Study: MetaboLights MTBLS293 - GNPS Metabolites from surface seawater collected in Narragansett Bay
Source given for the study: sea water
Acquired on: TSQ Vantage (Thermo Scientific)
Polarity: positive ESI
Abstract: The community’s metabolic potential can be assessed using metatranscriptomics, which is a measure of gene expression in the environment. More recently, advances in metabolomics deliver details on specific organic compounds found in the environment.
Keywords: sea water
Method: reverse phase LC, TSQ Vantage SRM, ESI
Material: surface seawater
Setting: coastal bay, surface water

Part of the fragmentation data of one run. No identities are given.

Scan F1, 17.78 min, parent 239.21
87.9402 (0.95)
132.9092 (0.29)
151.1273 (0.21)
162.9266 (0.33)
179.2217 (0.15)
183.1022 (0.15)
184.8551 (0.11)
189.1357 (0.22)
194.9686 (0.15)
197.0389 (0.38)
198.0408 (0.24)
203.0458 (0.20)
210.9310 (0.26)
221.0581 (1.00)

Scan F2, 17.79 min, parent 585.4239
279.2039 (0.14)
335.0329 (0.13)
374.1688 (0.21)
431.1097 (0.10)
469.1508 (0.16)
482.2869 (0.15)
527.0429 (0.10)
539.8416 (0.12)
541.2800 (0.30)
547.2537 (0.26)
550.3407 (0.26)
557.5385 (0.12)
567.2753 (1.00)
576.2384 (0.19)

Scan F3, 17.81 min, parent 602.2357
277.3110 (0.05)
278.7563 (0.06)
280.3431 (0.08)
324.0756 (0.03)
325.2850 (0.08)
381.4061 (0.05)
393.0302 (0.17)
406.8930 (0.05)
450.9556 (0.08)
527.1448 (0.09)
557.5009 (0.04)
585.1216 (1.00)
586.1909 (0.53)
593.6290 (0.04)

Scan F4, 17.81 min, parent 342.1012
133.0669 (0.22)
161.1144 (0.37)
180.1792 (0.21)
198.9812 (0.18)
207.1443 (0.17)
279.2372 (0.39)
285.0715 (0.66)
297.3636 (0.18)
301.1451 (0.73)
323.2162 (0.28)
324.1508 (1.00)
324.9522 (0.59)
326.1299 (0.59)
340.3110 (0.16)

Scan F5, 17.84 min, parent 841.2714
562.6120 (0.08)
563.1235 (0.58)
564.1329 (1.00)

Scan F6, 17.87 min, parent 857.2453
427.9464 (0.10)
579.0093 (1.00)
580.2814 (0.39)
696.7755 (0.85)
811.5000 (0.04)

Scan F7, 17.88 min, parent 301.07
146.9445 (0.19)
171.0904 (0.19)
173.1536 (0.21)
186.1112 (0.21)
202.2531 (0.28)
229.0325 (0.21)
239.2206 (0.17)
247.1462 (0.17)
255.2850 (0.57)
259.9086 (0.31)
280.0855 (0.21)
281.9859 (0.21)
282.7214 (0.31)
283.2382 (1.00)

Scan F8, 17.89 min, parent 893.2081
615.0842 (1.00)
616.0958 (0.20)

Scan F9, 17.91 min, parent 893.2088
615.1191 (0.37)
616.1260 (1.00)
617.0806 (0.33)
632.6994 (0.03)

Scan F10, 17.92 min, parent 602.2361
233.1251 (0.13)
279.9231 (0.26)
468.6567 (0.15)
475.3366 (0.31)
494.9705 (0.28)
502.6952 (0.15)
511.0263 (0.14)
515.1144 (0.50)
557.2844 (0.18)
558.0793 (0.31)
559.1433 (0.25)
577.2985 (0.11)
585.9196 (1.00)
586.4615 (0.36)

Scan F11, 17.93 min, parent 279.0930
200.9407 (0.35)
202.0009 (1.00)
203.0064 (0.43)
219.9604 (0.03)
263.1044 (0.05)

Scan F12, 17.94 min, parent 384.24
176.9346 (0.09)
214.9725 (0.13)
224.8338 (0.14)
232.9762 (0.16)
250.9129 (0.22)
267.2423 (0.09)
277.0191 (0.14)
295.1248 (0.14)
313.1974 (0.86)
317.0120 (0.19)
331.1938 (1.00)
349.1197 (0.55)
365.9572 (0.32)
366.7036 (0.14)
